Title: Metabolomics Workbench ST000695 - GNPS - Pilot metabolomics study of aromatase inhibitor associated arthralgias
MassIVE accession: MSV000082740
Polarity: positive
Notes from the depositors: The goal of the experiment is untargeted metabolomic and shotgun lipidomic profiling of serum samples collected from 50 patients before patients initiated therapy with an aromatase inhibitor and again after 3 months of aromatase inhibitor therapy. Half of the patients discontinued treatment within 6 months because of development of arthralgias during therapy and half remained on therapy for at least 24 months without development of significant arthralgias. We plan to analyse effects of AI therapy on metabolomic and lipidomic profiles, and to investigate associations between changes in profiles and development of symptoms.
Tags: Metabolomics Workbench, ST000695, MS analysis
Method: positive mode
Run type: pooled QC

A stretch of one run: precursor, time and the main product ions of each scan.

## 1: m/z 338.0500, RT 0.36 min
<pre>
71.039  182
73.035  36
88.064  184
90.060  41
105.093  49
144.103  52
177.043  999
179.040  977
194.070  32
230.054  47
232.045  84
285.046  120
</pre>

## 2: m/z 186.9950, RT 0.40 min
<pre>
104.993  999
112.895  149
186.994  162
</pre>

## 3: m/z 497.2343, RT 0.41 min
<pre>
136.940  606
218.943  408
234.917  299
300.946  178
316.920  638
332.895  120
398.922  173
414.894  39
497.235  999
</pre>

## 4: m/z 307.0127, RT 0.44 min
<pre>
112.894  36
136.939  45
167.080  12
225.066  27
225.098  14
307.014  999
</pre>

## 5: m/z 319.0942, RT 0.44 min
<pre>
94.928  46
136.940  548
138.939  999
218.944  229
220.941  439
236.916  287
274.908  58
319.095  671
</pre>

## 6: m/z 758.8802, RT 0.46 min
<pre>
136.938  64
218.941  205
234.916  140
283.047  69
284.976  69
300.949  401
316.919  725
332.882  108
382.943  151
398.922  175
414.906  185
416.021  56
464.948  39
467.956  79
480.924  351
480.952  60
480.991  80
496.891  132
496.917  61
562.925  151
562.958  184
578.750  88
578.888  377
578.914  633
594.871  100
600.819  45
660.912  292
758.885  999
</pre>

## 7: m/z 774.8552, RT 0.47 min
<pre>
136.943  97
218.940  129
234.910  169
300.946  238
316.919  615
332.894  148
398.921  152
414.897  196
414.920  47
480.904  50
480.935  142
480.952  38
480.996  38
496.898  419
512.867  194
512.884  26
578.876  21
578.909  304
579.047  41
594.839  28
594.880  612
610.856  85
676.879  321
676.948  45
714.830  46
744.740  31
774.860  999
</pre>

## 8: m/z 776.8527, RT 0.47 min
<pre>
136.943  277
218.939  175
236.925  255
302.943  206
316.921  643
318.922  380
332.886  453
340.875  471
398.928  212
400.926  663
414.901  289
416.896  241
482.939  364
496.905  553
498.896  509
498.920  158
520.862  162
578.905  171
580.889  855
594.911  115
596.832  260
596.874  664
618.828  176
618.842  324
678.991  185
716.814  999
746.835  194
776.854  739
</pre>

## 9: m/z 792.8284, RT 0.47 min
<pre>
136.942  114
176.874  226
218.937  215
220.950  144
236.920  149
316.919  259
318.919  217
332.899  629
340.877  134
356.861  596
400.896  194
401.011  291
414.881  148
416.867  198
438.854  584
454.823  155
498.909  433
512.870  220
514.846  275
594.869  118
596.896  385
612.836  570
634.820  886
694.881  192
732.779  999
732.806  755
792.818  941
792.831  205
</pre>

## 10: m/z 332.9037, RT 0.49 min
<pre>
136.941  999
234.917  700
251.102  31
</pre>

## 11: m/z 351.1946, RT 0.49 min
<pre>
121.102  13
131.089  13
136.932  21
136.942  21
206.901  34
269.067  29
269.080  58
269.114  19
283.044  30
291.045  45
291.066  40
291.115  40
351.195  999
</pre>

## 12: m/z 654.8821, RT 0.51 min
<pre>
176.876  36
387.169  53
392.916  53
425.136  999
426.131  167
426.147  278
427.137  56
453.157  57
556.929  127
</pre>

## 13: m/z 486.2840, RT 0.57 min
<pre>
83.087  33
100.113  294
105.070  14
119.089  20
133.086  26
219.173  33
371.235  26
387.181  36
391.325  18
405.340  64
433.329  52
441.197  19
469.335  186
486.286  999
</pre>

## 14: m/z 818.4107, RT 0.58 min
<pre>
119.086  97
281.139  50
387.181  238
404.207  130
415.212  999
432.239  505
818.410  190
</pre>

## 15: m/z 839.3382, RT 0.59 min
<pre>
425.135  230
453.167  999
839.338  107
</pre>

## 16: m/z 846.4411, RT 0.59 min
<pre>
119.086  125
135.081  40
281.139  93
415.210  999
432.237  418
846.440  152
</pre>

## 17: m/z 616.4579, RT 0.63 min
<pre>
59.052  23
89.062  9
115.075  10
117.090  28
175.132  32
177.113  11
202.128  8
202.182  9
202.217  37
233.174  38
239.146  9
283.172  19
286.142  21
291.207  11
291.220  32
327.199  26
349.264  7
371.233  15
407.302  14
415.195  7
415.217  24
415.252  43
432.232  9
454.167  21
554.102  7
557.161  25
599.431  160
616.461  999
</pre>

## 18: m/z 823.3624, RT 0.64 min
<pre>
409.164  137
437.193  999
453.169  45
823.365  199
</pre>

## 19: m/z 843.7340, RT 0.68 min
<pre>
119.085  50
412.297  187
415.189  140
415.217  999
416.209  992
416.233  94
417.228  47
427.274  47
428.253  238
429.152  143
429.168  159
429.239  143
429.258  95
429.276  95
429.317  667
432.231  96
433.241  407
437.185  320
437.204  96
453.154  677
453.178  530
455.166  556
456.163  294
457.174  49
783.173  129
783.204  129
</pre>

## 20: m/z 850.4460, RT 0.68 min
<pre>
119.086  178
120.088  101
135.081  39
281.137  58
282.137  50
283.144  37
415.211  326
416.213  830
417.217  999
418.222  791
419.222  294
432.238  183
433.240  388
434.243  495
435.247  428
436.251  141
437.199  54
438.188  53
850.454  678
</pre>

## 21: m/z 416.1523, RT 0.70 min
<pre>
119.086  999
120.089  576
135.081  68
136.084  40
</pre>

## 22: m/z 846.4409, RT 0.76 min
<pre>
119.086  117
135.080  42
281.138  102
415.210  999
432.237  368
846.439  117
</pre>

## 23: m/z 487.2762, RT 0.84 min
<pre>
59.063  145
73.078  18
101.117  7
119.085  13
427.163  9
469.333  18
470.388  9
487.279  999
</pre>

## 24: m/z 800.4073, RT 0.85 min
<pre>
119.085  101
281.139  57
313.120  125
369.183  664
386.210  289
415.212  999
432.240  273
800.416  182
</pre>

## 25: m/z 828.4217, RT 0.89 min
<pre>
119.086  130
263.128  137
397.202  805
414.228  999
415.212  254
432.240  62
460.271  208
828.430  143
</pre>

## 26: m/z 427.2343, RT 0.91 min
<pre>
59.063  473
101.063  15
284.172  29
373.304  19
410.322  47
427.238  999
</pre>

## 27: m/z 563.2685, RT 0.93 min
<pre>
59.063  191
116.969  41
195.035  474
449.160  16
459.170  22
503.114  20
503.299  58
521.313  27
561.458  18
563.265  999
</pre>

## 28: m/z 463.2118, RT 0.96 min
<pre>
59.063  207
116.965  8
119.088  16
120.089  18
121.085  8
135.080  8
136.083  10
184.077  10
195.035  26
239.147  17
282.142  8
283.142  8
284.140  14
313.258  9
343.205  9
403.123  17
403.138  15
403.195  32
417.213  33
418.223  50
422.174  12
422.187  37
427.321  28
428.240  13
445.334  24
446.123  13
446.304  10
463.212  999
</pre>

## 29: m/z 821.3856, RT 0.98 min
<pre>
407.183  999
423.156  39
437.194  936
453.167  145
821.390  311
</pre>

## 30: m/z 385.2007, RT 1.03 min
<pre>
133.065  999
235.130  34
251.129  474
265.149  94
283.158  63
289.934  37
325.159  39
332.283  56
367.185  34
367.291  34
</pre>

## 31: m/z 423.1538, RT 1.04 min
<pre>
83.048  12
85.031  13
119.087  15
149.024  8
175.014  25
293.049  18
346.017  35
349.097  38
350.102  200
405.140  21
406.162  232
423.157  999
</pre>

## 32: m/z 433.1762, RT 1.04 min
<pre>
119.086  391
120.089  201
133.066  73
134.069  51
135.081  159
136.084  89
281.140  92
282.143  120
416.215  999
</pre>

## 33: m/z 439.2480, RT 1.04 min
<pre>
59.070  54
83.050  60
91.055  25
119.085  733
133.064  169
135.081  61
149.027  53
223.165  163
256.966  28
261.113  465
305.176  91
318.979  31
386.302  34
386.310  86
403.315  53
404.292  35
421.336  105
422.358  260
439.254  999
</pre>

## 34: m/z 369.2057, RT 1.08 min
<pre>
57.073  70
119.082  67
133.066  183
135.115  54
145.101  74
155.089  58
159.118  75
173.094  335
183.117  81
193.066  268
194.067  309
201.126  186
210.184  90
215.155  204
219.099  69
232.092  165
234.055  95
260.077  150
277.085  404
278.089  999
296.102  106
313.122  273
334.273  85
351.332  87
352.156  257
352.186  58
352.242  116
352.260  58
</pre>

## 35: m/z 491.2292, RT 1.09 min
<pre>
59.064  450
104.107  77
387.245  149
431.236  471
431.260  235
432.194  79
432.220  999
456.245  242
473.343  534
491.226  837
</pre>

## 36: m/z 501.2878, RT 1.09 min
<pre>
59.062  150
59.078  37
119.088  39
145.099  58
195.036  51
337.207  89
360.260  206
415.209  25
441.250  101
456.287  77
484.352  133
501.294  999
</pre>

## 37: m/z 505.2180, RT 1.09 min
<pre>
105.077  51
183.148  267
195.039  69
281.246  166
300.262  428
317.267  352
393.097  392
449.170  105
488.286  218
505.218  999
</pre>

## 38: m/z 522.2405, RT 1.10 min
<pre>
105.069  121
119.050  61
261.005  46
265.104  47
337.026  206
385.160  39
385.178  32
393.084  661
449.147  999
505.224  799
522.244  451
</pre>

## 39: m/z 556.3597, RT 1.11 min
<pre>
100.114  73
104.109  18
119.087  97
133.086  24
135.076  18
261.115  59
263.130  24
279.233  26
327.197  37
345.291  26
347.299  39
371.238  21
407.315  22
439.238  67
467.396  24
483.174  55
485.370  17
485.399  31
497.207  51
503.387  19
503.409  131
521.421  467
539.424  115
539.444  19
554.579  15
556.361  999
</pre>

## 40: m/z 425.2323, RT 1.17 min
<pre>
57.075  74
59.063  75
85.067  30
119.088  284
131.083  112
133.059  37
133.069  37
150.025  40
157.098  82
159.117  999
169.096  85
187.110  550
231.249  49
257.188  156
280.234  54
390.295  257
</pre>

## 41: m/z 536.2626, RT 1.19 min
<pre>
105.070  152
119.085  45
133.065  109
223.178  90
277.219  32
279.122  154
279.235  32
281.051  41
337.025  36
340.252  63
393.087  157
399.176  152
449.153  220
455.405  58
465.386  80
473.370  41
483.386  107
501.397  343
503.101  30
518.404  31
519.235  999
519.402  127
536.257  388
</pre>

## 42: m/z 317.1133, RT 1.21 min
<pre>
55.060  35
72.093  40
83.087  32
98.977  47
109.107  37
111.118  25
124.120  26
136.932  90
138.100  28
141.127  42
152.120  73
155.141  30
156.142  89
161.128  60
162.130  30
190.166  66
196.950  161
214.956  87
236.242  73
246.223  168
256.972  271
264.237  145
264.248  39
274.969  99
282.251  707
300.244  41
300.264  397
317.116  999
</pre>

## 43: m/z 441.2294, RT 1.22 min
<pre>
59.063  483
89.066  215
116.965  205
119.085  343
134.088  44
161.135  144
195.041  318
283.177  191
284.171  128
361.144  144
364.194  217
380.963  296
381.262  74
424.288  234
424.331  999
441.229  717
</pre>

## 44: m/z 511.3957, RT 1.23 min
<pre>
59.061  85
115.087  44
189.164  152
232.989  126
275.286  137
279.222  138
366.277  106
390.986  436
439.342  58
440.376  290
458.371  532
458.385  89
475.371  361
476.375  361
476.395  181
493.403  306
494.287  61
494.396  999
</pre>

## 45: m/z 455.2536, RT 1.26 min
<pre>
59.063  654
119.086  45
395.042  24
455.254  999
</pre>

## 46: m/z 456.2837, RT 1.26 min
<pre>
58.072  6
59.063  128
60.067  15
98.096  13
119.083  13
156.138  148
207.118  11
223.170  9
239.145  26
279.232  10
279.249  17
393.319  12
397.208  12
398.241  32
398.314  12
402.342  8
410.302  8
421.338  37
438.325  12
439.344  75
456.287  999
</pre>

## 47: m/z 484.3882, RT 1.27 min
<pre>
88.076  67
101.058  51
133.085  43
175.146  90
177.123  38
184.074  69
186.080  39
235.197  65
245.228  107
263.243  51
273.237  38
279.229  38
281.238  38
287.238  39
293.250  68
331.263  57
389.344  225
395.328  198
403.354  415
407.343  138
413.344  273
413.365  35
421.368  330
431.353  622
449.359  638
467.338  120
467.369  999
484.392  681
</pre>

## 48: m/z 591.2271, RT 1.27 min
<pre>
59.063  41
116.970  69
195.035  999
408.249  32
531.247  51
532.252  361
591.231  127
</pre>

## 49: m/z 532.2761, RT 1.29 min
<pre>
104.107  59
133.093  6
184.072  19
283.253  14
311.258  10
473.212  160
515.364  72
515.427  25
532.280  999
</pre>

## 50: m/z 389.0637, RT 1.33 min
<pre>
116.967  249
134.980  34
195.035  999
371.052  200
389.060  77
</pre>

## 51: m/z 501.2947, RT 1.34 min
<pre>
59.063  260
195.033  9
417.087  17
433.108  9
470.715  13
484.345  18
501.295  999
</pre>
